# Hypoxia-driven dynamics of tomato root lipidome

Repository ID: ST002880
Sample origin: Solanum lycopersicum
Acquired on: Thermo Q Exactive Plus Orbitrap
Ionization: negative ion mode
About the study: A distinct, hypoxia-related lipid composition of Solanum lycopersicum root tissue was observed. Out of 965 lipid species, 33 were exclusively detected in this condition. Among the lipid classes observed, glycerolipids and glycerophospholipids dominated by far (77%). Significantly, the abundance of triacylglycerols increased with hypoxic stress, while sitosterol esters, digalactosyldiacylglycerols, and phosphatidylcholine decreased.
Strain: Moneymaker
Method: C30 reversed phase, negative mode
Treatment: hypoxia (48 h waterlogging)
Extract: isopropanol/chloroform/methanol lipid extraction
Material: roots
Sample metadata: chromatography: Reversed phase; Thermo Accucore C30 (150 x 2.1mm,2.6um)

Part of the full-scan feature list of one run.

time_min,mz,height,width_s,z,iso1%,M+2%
6.85,113.0231,2.2e5,16,-,-,-
6.85,383.2594,1.6e5,22,-,-,-
6.85,158.9077,1.5e5,21,1,19,-
6.85,204.9399,7.6e4,54,-,-,-
6.85,100.9287,5.7e4,51,-,-,-
6.88,115.9594,1.7e5,13,1,15,-
6.88,294.9504,9.3e4,24,-,-,-
6.90,116.9683,9.1e4,43,-,-,-
6.93,115.9153,1.9e5,19,-,-,-
6.93,112.9802,1.5e5,55,-,-,-
6.96,130.9277,4.6e5,17,-,-,-
6.96,144.9272,9.0e4,208,-,-,-
7.01,146.9223,4.0e5,208,1,6,-
7.01,144.8651,9.7e4,43,-,-,-
7.03,115.8785,1.7e5,19,-,-,-
7.03,116.8862,9.5e4,35,-,-,-
7.06,655.1595,3.8e5,8,1,56,42
7.06,313.0788,1.4e5,9,-,-,-
7.09,540.1490,2.8e5,19,1,48,11
7.09,327.2543,2.0e5,19,1,19,-
7.09,159.0405,1.6e5,25,-,-,-
7.09,379.1796,8.2e4,9,-,-,-
7.09,597.1889,7.8e4,43,-,-,-
7.11,281.2487,4.0e5,9,1,17,-
7.11,596.3936,1.0e5,24,1,39,-
7.11,494.1592,5.9e4,14,-,-,-
7.11,601.3837,5.9e4,9,-,-,-
7.14,397.1686,7.9e4,9,-,-,-
7.16,100.9245,5.5e5,6,-,-,-
7.22,358.8264,8.4e4,16,-,-,-
7.22,115.9405,8.0e4,48,-,-,-
7.22,447.3329,5.6e4,19,-,-,-
7.24,179.8915,6.4e4,19,-,-,-
7.27,130.9277,4.3e5,11,-,-,-
7.27,415.8816,1.4e5,38,1,32,-
7.27,213.9181,1.3e5,16,-,-,-
7.27,371.8859,9.8e4,20,-,-,-
7.27,294.8698,5.7e4,16,-,-,-
7.30,144.9164,1.2e5,32,-,-,-
7.32,173.9253,1.9e5,30,-,-,-
7.35,508.3409,4.1e5,11,1,32,-
7.38,100.9246,5.6e5,13,-,-,-
7.38,301.9041,1.1e5,19,-,-,-
7.38,335.9124,9.1e4,20,1,32,-
7.40,144.9792,1.1e5,10,-,-,-
7.40,127.0388,7.7e4,10,-,-,-
7.45,158.9668,1.8e5,6,-,-,-
7.45,112.9455,1.4e5,36,-,-,-
7.45,627.4119,1.1e5,14,1,38,-
7.45,116.8861,1.0e5,17,-,-,-
7.45,280.8984,7.6e4,22,-,-,-
7.45,294.9505,7.2e4,24,-,-,-
7.48,134.9206,2.9e5,90,-,-,-
7.48,306.9065,6.7e4,8,-,-,-
7.48,193.9309,6.3e4,148,-,-,-
7.51,525.3796,8.7e4,8,1,28,-
7.51,483.1958,6.3e4,14,-,-,-
7.53,130.9277,4.3e5,14,-,-,-
7.56,226.9781,3.4e5,27,-,-,-
7.56,115.9151,2.2e5,55,-,-,-
7.56,158.9676,1.9e5,35,-,-,-
7.56,115.9160,1.9e5,36,-,-,-
7.56,158.9691,1.7e5,24,-,-,-
7.56,112.9803,1.7e5,22,-,-,-
7.56,144.9168,1.2e5,29,-,-,-
7.59,115.8793,1.9e5,63,-,-,-
7.59,528.1488,1.6e5,16,1,41,-
7.59,477.2946,1.6e5,18,-,-,-
7.59,112.9448,1.4e5,17,-,-,-
7.59,465.3043,9.4e4,8,-,-,-
7.59,132.8723,5.5e4,134,-,-,-
7.61,134.9206,2.8e5,27,-,-,-
7.61,274.8959,2.2e5,233,-,-,-
7.61,158.9820,2.0e5,11,-,-,-
7.61,115.9589,1.9e5,13,1,15,-
7.61,158.9094,1.6e5,30,-,-,-
7.61,159.0380,1.6e5,11,-,-,-
7.61,269.2488,1.5e5,16,-,-,-
7.61,340.2365,1.4e5,13,-,-,-
7.61,315.2543,1.1e5,14,-,-,-
7.61,248.9604,1.1e5,18,-,-,-
7.61,383.2593,9.9e4,21,-,-,-
7.61,412.1772,7.9e4,8,-,-,-
7.61,260.9050,7.0e4,75,-,-,-
7.61,111.0075,5.8e4,49,-,-,-
7.64,100.9245,5.9e5,16,-,-,-
7.64,202.8568,1.5e5,260,-,-,-
7.64,112.9803,1.4e5,35,-,-,-
7.64,457.2264,6.1e4,11,-,-,-
7.64,150.8884,6.1e4,10,-,-,-
7.64,157.9834,5.9e4,24,-,-,-
7.64,385.1690,5.7e4,16,-,-,-
7.67,130.9277,4.7e5,30,-,-,-
7.67,113.0233,2.0e5,16,-,-,-
7.67,159.0402,1.8e5,24,-,-,-
7.67,403.3068,1.5e5,18,1,32,-
7.67,114.9886,1.2e5,89,-,-,-
7.67,116.9690,9.2e4,49,-,-,-
7.67,260.9162,6.2e4,60,-,-,-
7.67,329.9017,6.0e4,22,-,-,-
